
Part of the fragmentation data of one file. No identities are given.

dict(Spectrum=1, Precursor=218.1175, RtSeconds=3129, peak_list=[(103.054, 24), (104.049, 12), (115.054, 44), (117.057, 32), (117.070, 24), (118.065, 27), (127.054, 13), (128.062, 14), (129.070, 28), (130.065, 49), (130.073, 11), (131.073, 12), (131.075, 13), (144.081, 62), (144.087, 12), (146.060, 14), (147.067, 34), (160.074, 11), (162.091, 78), (162.100, 21), (172.077, 15), (172.112, 100), (172.121, 20), (174.127, 38), (190.086, 19), (190.123, 18), (200.108, 17), (218.117, 93)])
